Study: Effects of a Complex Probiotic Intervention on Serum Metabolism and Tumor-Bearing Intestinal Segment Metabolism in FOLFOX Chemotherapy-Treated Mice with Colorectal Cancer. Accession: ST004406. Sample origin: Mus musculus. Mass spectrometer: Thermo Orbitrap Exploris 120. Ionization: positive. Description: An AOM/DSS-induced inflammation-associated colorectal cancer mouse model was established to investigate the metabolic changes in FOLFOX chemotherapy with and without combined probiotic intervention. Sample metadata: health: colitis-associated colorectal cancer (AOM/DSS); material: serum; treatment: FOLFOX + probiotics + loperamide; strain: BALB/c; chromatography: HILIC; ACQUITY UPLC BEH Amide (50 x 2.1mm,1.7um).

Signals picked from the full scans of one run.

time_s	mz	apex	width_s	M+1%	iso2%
124	586.349	3.0e6	3	29	-
124	412.306	2.5e6	3	23	-
124	452.277	2.4e6	3	27	-
124	174.102	1.4e6	7	-	-
124	326.196	1.0e6	3	18	-
124	498.257	6.0e5	3	-	-
124	490.326	5.7e5	3	-	-
124	583.255	4.7e5	7	-	-
124	279.159	4.5e5	34	-	-
124	514.230	4.4e5	3	-	-
124	219.076	2.9e5	6	-	-
124	432.280	2.5e5	13	-	-
124	130.159	2.1e5	32	-	-
124	195.061	1.8e5	5	-	-
124	228.196	1.6e5	20	-	-
125	288.217	2.2e6	3	-	-
125	588.365	1.4e6	3	30	-
125	606.318	1.1e6	3	27	-
125	85.076	1.0e6	16	-	-
125	452.312	9.6e5	3	-	-
125	920.586	8.3e5	3	-	-
125	566.323	8.0e5	4	35	-
125	622.290	7.9e5	3	30	-
125	275.142	6.7e5	2	-	-
125	440.278	5.3e5	3	-	-
125	100.039	4.9e5	16	-	-
125	358.259	4.8e5	5	-	-
125	211.039	3.8e5	6	-	-
125	672.409	2.9e5	7	46	-
125	479.229	2.8e5	5	-	-
125	438.299	2.8e5	4	-	-
125	925.525	2.3e5	5	-	-
125	162.066	2.3e5	16	-	-
125	99.055	2.2e5	31	-	-
125	159.076	2.2e5	9	-	-
125	909.544	2.1e5	6	-	-
125	171.092	8.0e5	18	-	-
125	462.334	7.5e5	3	-	-
125	381.253	5.6e5	5	-	-
125	694.422	3.3e5	8	32	-
125	177.066	2.5e5	27	-	-
125	196.080	2.3e5	3	-	-
125	101.071	2.2e5	31	-	-
125	658.286	2.1e5	3	-	-
125	170.012	1.3e5	6	-	-
125	556.302	1.0e5	3	-	-
126	786.600	3.6e6	11	49	21
126	297.144	2.9e6	2	-	-
126	240.102	2.3e6	4	16	-
126	760.583	2.3e6	11	41	13
126	782.569	1.7e6	8	52	-
126	118.032	1.4e6	16	-	-
126	128.082	1.2e6	23	-	-
126	784.583	1.1e6	8	43	-
126	810.599	1.1e6	8	49	-
126	806.569	1.0e6	5	56	-
126	114.066	6.1e5	33	-	-
126	808.583	5.1e5	7	60	-
126	274.274	4.6e5	33	-	-
126	116.071	3.1e5	21	-	-
126	834.601	3.1e5	6	56	-
126	169.061	3.1e5	32	-	-
126	84.286	2.2e5	7	-	-
126	248.132	2.1e5	5	-	-
126	92.037	1.6e5	33	-	-
126	308.139	1.6e5	3	-	-
126	376.142	1.3e5	3	-	-
126	408.274	1.2e5	3	-	-
126	90.055	1.1e5	30	-	-
126	141.066	1.1e5	18	-	-
126	84.397	8.9e4	3	-	-
126	721.550	7.7e4	5	-	-
127	169.076	2.3e6	18	14	-
127	534.319	2.2e6	3	30	-
127	332.218	1.2e6	3	17	-
127	552.402	1.1e6	3	33	-
127	286.201	4.8e5	4	-	-
127	370.174	3.8e5	3	-	-
127	734.570	2.7e5	7	-	-
127	155.118	2.3e5	28	-	-
127	772.584	1.8e5	7	-	-
127	143.082	1.7e5	29	-	-
127	568.396	1.1e5	4	-	-
127	135.044	1.1e5	13	-	-
127	226.180	1.1e5	7	-	-
127	480.232	8.6e4	3	-	-
127	438.379	8.3e4	33	-	-
127	147.055	8.3e4	18	-	-
127	124.039	8.2e4	5	-	-
127	213.077	8.2e4	9	-	-
127	319.126	2.2e6	4	-	-
127	582.317	2.2e6	3	31	-
127	598.290	1.6e6	3	31	-
127	335.100	1.5e6	4	14	-
127	436.160	1.0e6	3	-	-
127	439.364	8.1e5	3	-	-
127	441.380	3.8e5	3	-	-
127	498.320	3.6e5	3	-	-
127	295.058	2.7e5	3	-	-
127	552.329	2.5e5	3	-	-
